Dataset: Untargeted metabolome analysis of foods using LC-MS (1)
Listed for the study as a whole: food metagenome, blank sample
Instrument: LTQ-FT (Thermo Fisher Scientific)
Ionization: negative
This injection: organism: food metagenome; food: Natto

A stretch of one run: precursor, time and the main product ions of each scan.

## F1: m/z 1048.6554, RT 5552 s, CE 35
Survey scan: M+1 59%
High, > 30 %	1032.6156 1031.7617 795.5276
Mid, 10–30 %	708.5649 813.5118 796.5725 794.5385 1014.6383
Low, ≤ 10 %	452.3548 814.5405 812.4670 776.5474 777.5350 707.6797

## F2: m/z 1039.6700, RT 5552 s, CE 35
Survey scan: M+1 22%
High, > 30 %	1020.6660 1021.6481
Mid, 10–30 %	696.5987
Low, ≤ 10 %	1002.6729 1003.7130 452.4225 697.7316 795.5533 453.3579 695.6112 836.5031 794.5974 339.3441 777.6152

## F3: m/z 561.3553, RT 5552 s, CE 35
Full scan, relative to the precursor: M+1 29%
High, > 30 %	543.4020
Low, ≤ 10 %	273.1877 380.4412 291.1950

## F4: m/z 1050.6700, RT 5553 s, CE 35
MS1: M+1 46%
High, > 30 %	1032.6870
Mid, 10–30 %	1031.6667 795.5217 708.6027 813.5292 794.5438 796.6406 1014.6674
Low, ≤ 10 %	452.3935 814.5839 812.5280 707.8676 776.5190 665.5191

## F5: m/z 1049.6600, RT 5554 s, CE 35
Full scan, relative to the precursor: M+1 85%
High, > 30 %	1031.6156 794.5092 795.5548 1030.6372 812.5188 813.5876
Low, ≤ 10 %	776.4589 777.6093 452.3340 706.5566 1013.6493 804.4435 470.3787 707.5782

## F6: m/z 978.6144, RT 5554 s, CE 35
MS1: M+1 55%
High, > 30 %	960.5659
Mid, 10–30 %	636.5671 942.5556
Low, ≤ 10 %	339.3123 452.3851 776.6034 794.5692 803.5141

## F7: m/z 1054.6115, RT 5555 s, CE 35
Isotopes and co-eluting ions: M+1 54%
High, > 30 %	990.5752 1036.6411
Mid, 10–30 %	972.5826 1035.5891
Low, ≤ 10 %	1039.6067 813.4944 1018.6700 904.6372 954.6100 963.6523

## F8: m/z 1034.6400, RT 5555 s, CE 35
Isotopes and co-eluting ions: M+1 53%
High, > 30 %	1016.5725
Mid, 10–30 %	692.5488 998.6229
Low, ≤ 10 %	452.4057 794.5522 776.3961 339.2867 665.5229 859.6415

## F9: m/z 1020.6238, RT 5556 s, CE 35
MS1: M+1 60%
High, > 30 %	794.5134 1002.6465 812.5177
Mid, 10–30 %	776.4763
Low, ≤ 10 %	452.4140 678.4828 984.5411 470.4918 665.5911 683.4740

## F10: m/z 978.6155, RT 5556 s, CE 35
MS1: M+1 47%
High, > 30 %	960.5880
Mid, 10–30 %	636.5218 942.5788
Low, ≤ 10 %	452.4083 339.2822 776.5417 665.4626 794.4960 803.6284 734.4044

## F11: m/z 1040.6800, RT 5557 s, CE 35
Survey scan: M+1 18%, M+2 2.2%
High, > 30 %	1021.6415 1022.6071
Low, ≤ 10 %	697.5836 1003.6936 795.5494 1004.8062 696.6630 837.5529 339.2839 453.4461 452.3796 698.5647 864.7046 819.6001

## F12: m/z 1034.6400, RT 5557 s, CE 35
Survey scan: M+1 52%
High, > 30 %	1016.5686
Mid, 10–30 %	692.5873 998.5808
Low, ≤ 10 %	452.3545 794.5634 776.4528 339.3352 859.6349 665.4026

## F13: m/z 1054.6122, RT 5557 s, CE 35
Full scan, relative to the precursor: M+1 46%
High, > 30 %	990.6086
Mid, 10–30 %	1036.6221 972.6631 1035.7963
Low, ≤ 10 %	1039.6211 1018.6799 963.4513

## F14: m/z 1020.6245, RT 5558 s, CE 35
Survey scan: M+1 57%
High, > 30 %	794.5044 1002.5837 812.5437
Mid, 10–30 %	776.4474
Low, ≤ 10 %	452.3463 678.5504 984.5087 470.3640

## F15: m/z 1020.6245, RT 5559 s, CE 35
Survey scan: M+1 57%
High, > 30 %	794.5309 1002.5901 812.5679 1003.6591 795.5056
Mid, 10–30 %	813.5391 776.5325
Low, ≤ 10 %	452.4003 777.6098 678.5199 984.6245 470.4455 679.4655 453.4375

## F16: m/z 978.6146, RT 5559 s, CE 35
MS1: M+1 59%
High, > 30 %	960.5830
Mid, 10–30 %	636.5021 942.5188
Low, ≤ 10 %	452.3864 339.3565 776.5716 794.6047 665.5613 803.5504

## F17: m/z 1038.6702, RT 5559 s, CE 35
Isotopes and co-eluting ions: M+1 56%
High, > 30 %	1021.6364 1022.6356
Low, ≤ 10 %	697.5519 1003.6697 1004.6147 698.6583 696.5554 795.4680 796.6279 837.5153 452.4119 864.6498 339.2724 838.5936

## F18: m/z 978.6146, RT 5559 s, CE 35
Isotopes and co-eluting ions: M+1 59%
High, > 30 %	960.6445 961.5945
Mid, 10–30 %	636.5490 942.6008
Low, ≤ 10 %	637.6512 943.6653 339.3362 452.4311 776.6026 665.5447 794.5656 683.4749 803.6035

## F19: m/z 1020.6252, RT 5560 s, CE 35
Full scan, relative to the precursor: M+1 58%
High, > 30 %	794.4993 1002.5435 812.5448
Mid, 10–30 %	776.5485
Low, ≤ 10 %	452.3216 984.5825 470.4319 678.5275 683.4630 665.6065

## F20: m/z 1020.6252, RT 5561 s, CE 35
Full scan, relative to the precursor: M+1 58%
High, > 30 %	794.5579 1002.6118 812.5475 1003.6802 795.5253
Mid, 10–30 %	813.5083 776.5175
Low, ≤ 10 %	452.3777 777.5162 470.4350 678.5513 984.5913 679.5269 453.3848

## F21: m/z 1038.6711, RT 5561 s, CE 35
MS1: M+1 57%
High, > 30 %	1022.6370 1021.6296
Low, ≤ 10 %	1004.7556 697.6003 1003.6758 698.5557 696.5865 837.5637 795.6027 452.4465 819.5011 453.3704 796.5387 340.3083

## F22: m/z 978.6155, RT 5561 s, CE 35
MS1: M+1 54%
High, > 30 %	960.6506 961.5856
Mid, 10–30 %	636.5452 942.6312
Low, ≤ 10 %	637.5798 943.6232 339.3057 452.4055 794.5753 776.5768 803.5724 734.4699 665.5189

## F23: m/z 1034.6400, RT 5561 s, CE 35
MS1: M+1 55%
High, > 30 %	1016.6643
Mid, 10–30 %	692.5906 998.5822
Low, ≤ 10 %	452.2935 339.2941 794.4756 776.4518 790.3788 665.6193

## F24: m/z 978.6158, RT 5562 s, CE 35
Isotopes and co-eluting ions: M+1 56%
High, > 30 %	960.6301 961.6928
Mid, 10–30 %	636.5613 942.6252
Low, ≤ 10 %	637.5423 943.6962 452.3926 339.2894 794.5314 776.5343 665.5248

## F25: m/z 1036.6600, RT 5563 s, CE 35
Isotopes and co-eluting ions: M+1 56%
High, > 30 %	1018.6382
Mid, 10–30 %	1017.7931 452.3359 694.6321 1000.6362
Low, ≤ 10 %	776.4960 794.5039 693.7017 339.3101 861.5120 683.4633 999.5050 665.3694

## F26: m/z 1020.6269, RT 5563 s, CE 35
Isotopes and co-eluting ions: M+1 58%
High, > 30 %	794.5132 1003.6619 795.5054 1002.6084 812.5067 813.5342
Mid, 10–30 %	777.6216 776.4771
Low, ≤ 10 %	452.3757 985.6699 678.4901 470.3219 453.5078 679.5163

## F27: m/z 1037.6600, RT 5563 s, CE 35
High, > 30 %	1019.6208 1018.6548
Mid, 10–30 %	452.3737 694.5627 695.5642
Low, ≤ 10 %	1000.7289 777.6656 453.3729 1020.6904 793.4678 339.2413 795.5447 1001.5828 983.7938

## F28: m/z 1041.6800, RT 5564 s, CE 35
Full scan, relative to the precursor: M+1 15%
High, > 30 %	1023.6531 1022.7284
Mid, 10–30 %	1022.1208
Low, ≤ 10 %	1005.7429 1004.6274 698.6018 697.6161 796.5332 795.4534 699.6484 838.5500 452.3815 453.4239 839.6539

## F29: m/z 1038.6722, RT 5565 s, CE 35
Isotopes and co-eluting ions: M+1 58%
High, > 30 %	1020.6211
Low, ≤ 10 %	696.6459 1002.6975 794.4908 836.5195 452.3204 339.3134 818.5687 863.6008 665.5170

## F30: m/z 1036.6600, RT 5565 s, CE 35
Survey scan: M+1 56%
High, > 30 %	1018.7162 1017.8250
Mid, 10–30 %	694.5812 452.3874 1000.5875 794.6893
Low, ≤ 10 %	776.4883 693.8138 665.3917 692.9715 792.6218 905.6667 999.5956 818.2679

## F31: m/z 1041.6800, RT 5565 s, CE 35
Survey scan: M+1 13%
High, > 30 %	1022.6165 1023.6710
Low, ≤ 10 %	1004.5938 1005.6521 698.6379 697.7171 796.5302 838.4861 699.6431 795.5107 856.7267 820.5923 453.3658 839.5437

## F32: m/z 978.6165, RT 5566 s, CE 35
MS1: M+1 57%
High, > 30 %	961.5910 962.6032
Mid, 10–30 %	637.5366 943.6013
Low, ≤ 10 %	636.5623 944.6536 339.2906 638.5895 452.4549 453.4226 795.5845 804.6191 777.4784 666.5375

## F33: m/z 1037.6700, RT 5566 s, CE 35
High, > 30 %	1018.6248
Mid, 10–30 %	1019.5635
Low, ≤ 10 %	794.6647 452.4399 795.6206 694.5576 339.3693 1000.6816 1001.9771 776.7659 695.7225 665.4524 1020.8396

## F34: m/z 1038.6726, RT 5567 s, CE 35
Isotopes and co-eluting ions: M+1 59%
High, > 30 %	1020.6429
Low, ≤ 10 %	1002.6864 696.5494 836.5293 794.5779 452.3741 339.3263 818.4716 863.6663

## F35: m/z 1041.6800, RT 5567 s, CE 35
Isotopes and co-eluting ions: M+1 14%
High, > 30 %	1023.6548 1022.6965
Low, ≤ 10 %	1004.6348 1005.6926 1022.0265 698.6194 697.5715 838.5010 796.5409 453.3741 699.5960 797.6415 820.3951 839.5796

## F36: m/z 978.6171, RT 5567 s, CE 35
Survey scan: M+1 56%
High, > 30 %	961.6196
Mid, 10–30 %	962.6018 943.6063 637.5513
Low, ≤ 10 %	636.5634 944.6885 339.2412 638.5881 452.4584 453.4369 340.3061 795.5017 804.5809 777.5883

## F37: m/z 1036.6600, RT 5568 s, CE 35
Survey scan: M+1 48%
High, > 30 %	1018.6993 1017.6190
Mid, 10–30 %	999.7275 452.4265
Low, ≤ 10 %	693.6457 776.5688 1000.4927 794.6338 339.2325 710.5551 861.7625 887.8120 694.5958 732.9717

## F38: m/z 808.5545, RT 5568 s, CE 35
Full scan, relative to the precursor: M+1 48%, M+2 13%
High, > 30 %	279.2347
Mid, 10–30 %	546.4310

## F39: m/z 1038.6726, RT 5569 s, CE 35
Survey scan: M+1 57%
High, > 30 %	1020.6198
Low, ≤ 10 %	696.6240 1002.6786 794.5374 836.5011 452.3558 818.5249 339.2506 863.5880 854.5424

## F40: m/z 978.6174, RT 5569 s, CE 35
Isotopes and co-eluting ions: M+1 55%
High, > 30 %	961.6055 962.6911
Mid, 10–30 %	637.5241 943.5833
Low, ≤ 10 %	636.5588 944.6381 638.5931 453.3703 339.3334 452.3621 795.4167 804.6690 340.2639 777.5111

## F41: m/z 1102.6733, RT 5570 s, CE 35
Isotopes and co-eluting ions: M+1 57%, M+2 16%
High, > 30 %	1084.5703
Mid, 10–30 %	1066.5898 794.5280
Low, ≤ 10 %	742.5435 812.5168 760.4906 858.4438 683.7220 776.5549

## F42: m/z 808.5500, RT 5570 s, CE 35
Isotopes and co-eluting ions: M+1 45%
High, > 30 %	279.3279
Mid, 10–30 %	546.4373
Low, ≤ 10 %	528.3613

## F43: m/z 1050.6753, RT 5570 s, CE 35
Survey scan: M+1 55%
High, > 30 %	1034.8032 1034.1046
Mid, 10–30 %	710.4922 1016.7166
Low, ≤ 10 %	818.5529 836.4131 452.4431 339.3726 877.6747 708.9898 812.6039

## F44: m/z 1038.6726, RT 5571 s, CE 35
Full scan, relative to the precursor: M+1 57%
High, > 30 %	1020.6832 1021.6292
Low, ≤ 10 %	696.5970 1002.5902 1003.7502 836.5477 794.5365 452.3701 339.3336 697.7087 795.6342 818.5894 854.5989 863.6052

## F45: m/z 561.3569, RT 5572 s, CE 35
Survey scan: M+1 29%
High, > 30 %	543.3852
Low, ≤ 10 %	273.0976 380.3553 291.2230

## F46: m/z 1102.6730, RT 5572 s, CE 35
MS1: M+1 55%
High, > 30 %	1084.6299
Mid, 10–30 %	1066.6201 794.4895
Low, ≤ 10 %	742.5322 812.4843 760.5648 858.4299 452.4741 776.4048 683.5212

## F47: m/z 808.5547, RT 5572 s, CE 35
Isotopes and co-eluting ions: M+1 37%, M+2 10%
High, > 30 %	279.2430
Mid, 10–30 %	546.4695
Low, ≤ 10 %	528.5356

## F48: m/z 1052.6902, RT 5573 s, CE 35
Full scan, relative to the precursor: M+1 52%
High, > 30 %	1034.7444 1034.0408
Low, ≤ 10 %	710.6793 1016.6621 452.4060 709.9304 836.5305 818.5830 877.6360 339.2851 808.6038

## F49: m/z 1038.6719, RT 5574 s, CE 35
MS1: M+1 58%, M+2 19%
High, > 30 %	1020.6680 1021.7058
Mid, 10–30 %	696.5551
Low, ≤ 10 %	1002.6368 1003.6414 794.5116 697.5649 836.5112 452.3659 339.3299 795.4603 837.6180 818.6631 854.5560

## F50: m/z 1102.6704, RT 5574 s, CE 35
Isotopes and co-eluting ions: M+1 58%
High, > 30 %	1084.6543
Mid, 10–30 %	1066.6132 794.4836
Low, ≤ 10 %	742.5294 812.5790 760.5814 1040.6680 683.5489 665.4131 858.3499

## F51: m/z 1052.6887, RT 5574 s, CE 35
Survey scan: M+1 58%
High, > 30 %	1034.6571
Mid, 10–30 %	1033.7732 710.5553
Low, ≤ 10 %	1016.7281 452.3629 836.5471 808.6858 818.5135

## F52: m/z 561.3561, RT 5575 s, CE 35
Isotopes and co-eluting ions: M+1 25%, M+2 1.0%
High, > 30 %	543.3749
Low, ≤ 10 %	273.1939 380.3695 291.1788

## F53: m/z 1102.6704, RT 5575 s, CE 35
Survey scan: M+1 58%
High, > 30 %	1084.5929 1085.6792
Mid, 10–30 %	794.5012 1066.6460 1067.5999 795.5466
Low, ≤ 10 %	812.5170 742.5381 813.5106 760.4675 743.6015 761.6375 665.5917 858.4797

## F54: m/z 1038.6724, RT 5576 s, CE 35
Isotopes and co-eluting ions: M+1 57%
High, > 30 %	1020.6315 1021.6458
Mid, 10–30 %	696.5794
Low, ≤ 10 %	1002.6345 794.5249 1003.6567 836.5300 697.5695 452.3763 339.3067 854.6091 818.4669 863.6445 795.6682

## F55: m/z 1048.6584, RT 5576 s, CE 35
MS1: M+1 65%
High, > 30 %	1030.5835
Mid, 10–30 %	706.4933 1012.6702
Low, ≤ 10 %	794.5153 452.3147 339.3795 776.4614 812.4812

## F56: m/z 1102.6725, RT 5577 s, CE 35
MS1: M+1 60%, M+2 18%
High, > 30 %	1085.5757 1084.6562
Mid, 10–30 %	1067.6355 794.5071 1066.6034 795.4924
Low, ≤ 10 %	812.4877 742.5226 760.5646 743.6311 813.5902 683.5182 858.4059 761.5226

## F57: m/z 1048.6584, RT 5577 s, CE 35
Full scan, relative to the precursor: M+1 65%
High, > 30 %	1031.6090 1030.6305
Mid, 10–30 %	706.5653 1013.6555 707.5701
Low, ≤ 10 %	1012.5801 452.4094 795.4479 794.5145 776.3979 339.2771 812.4800 777.5460

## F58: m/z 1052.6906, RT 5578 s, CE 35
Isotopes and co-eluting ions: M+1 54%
High, > 30 %	1035.7961 1034.8269
Mid, 10–30 %	1017.7119
Low, ≤ 10 %	711.6141 710.4982 452.3537 809.5328 1016.8723 837.5493 836.4835 339.3700 878.6543

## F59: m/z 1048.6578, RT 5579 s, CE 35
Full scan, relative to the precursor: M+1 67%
High, > 30 %	1030.5980
Mid, 10–30 %	706.5941 1012.5640
Low, ≤ 10 %	452.4177 794.5945 776.5497 665.6237 339.3351

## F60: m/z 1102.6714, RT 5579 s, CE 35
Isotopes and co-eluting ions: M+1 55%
High, > 30 %	1084.5902 1085.5920
Mid, 10–30 %	794.5342 1066.6146 1067.7094
Low, ≤ 10 %	812.5382 795.5898 742.6104 760.5557 743.6632 813.5405 683.5143 858.4412 761.5269
